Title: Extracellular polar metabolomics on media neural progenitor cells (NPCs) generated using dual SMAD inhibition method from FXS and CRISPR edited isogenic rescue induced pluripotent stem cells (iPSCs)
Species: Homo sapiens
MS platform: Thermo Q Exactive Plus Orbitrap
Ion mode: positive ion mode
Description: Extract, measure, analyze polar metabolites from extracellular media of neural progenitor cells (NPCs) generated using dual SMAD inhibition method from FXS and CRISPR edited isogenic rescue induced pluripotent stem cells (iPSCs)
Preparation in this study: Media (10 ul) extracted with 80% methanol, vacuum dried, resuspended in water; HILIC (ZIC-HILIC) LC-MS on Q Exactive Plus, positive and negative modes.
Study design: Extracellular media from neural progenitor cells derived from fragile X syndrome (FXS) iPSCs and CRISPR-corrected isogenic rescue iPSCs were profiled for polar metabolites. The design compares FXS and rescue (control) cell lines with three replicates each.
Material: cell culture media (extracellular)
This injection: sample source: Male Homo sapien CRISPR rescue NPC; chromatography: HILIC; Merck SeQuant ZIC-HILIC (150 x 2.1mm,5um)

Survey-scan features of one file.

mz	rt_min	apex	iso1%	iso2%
223.165	0.12	5.3e4	-	-
171.138	0.15	6.8e4	-	-
204.113	0.17	5.2e4	-	-
228.134	0.17	4.6e4	-	-
176.082	0.17	4.4e4	-	-
245.149	0.17	4.1e4	-	-
328.295	0.19	4.4e4	-	-
189.066	0.22	4.5e4	-	-
241.118	0.24	4.6e4	-	-
128.090	0.24	4.1e4	-	-
75.056	0.29	5.7e4	-	-
235.107	0.31	5.5e4	-	-
97.040	0.31	4.4e4	-	-
217.097	0.34	4.4e4	-	-
133.079	0.34	4.4e4	-	-
178.129	0.36	5.2e4	-	-
180.077	0.36	4.9e4	-	-
150.077	0.39	4.0e5	-	-
497.235	0.39	5.4e4	-	-
176.070	0.39	5.1e4	-	-
123.067	0.39	4.8e4	-	-
178.133	0.41	8.3e4	-	-
192.088	0.41	6.8e4	-	-
192.102	0.41	5.6e4	-	-
97.029	0.41	4.5e4	-	-
208.097	0.41	4.0e4	-	-
461.181	0.43	6.4e4	-	-
278.065	0.43	5.6e4	-	-
83.050	0.43	4.0e4	-	-
283.175	0.46	7.0e4	-	-
196.097	0.46	5.9e4	-	-
116.082	0.46	4.8e4	-	-
113.090	0.46	4.7e4	-	-
91.055	0.51	2.6e5	-	-
136.067	0.51	8.2e4	-	-
432.280	0.51	5.5e4	-	-
219.076	0.51	4.4e4	-	-
132.056	0.51	4.4e4	-	-
149.107	0.51	4.4e4	-	-
541.262	0.53	6.8e4	-	-
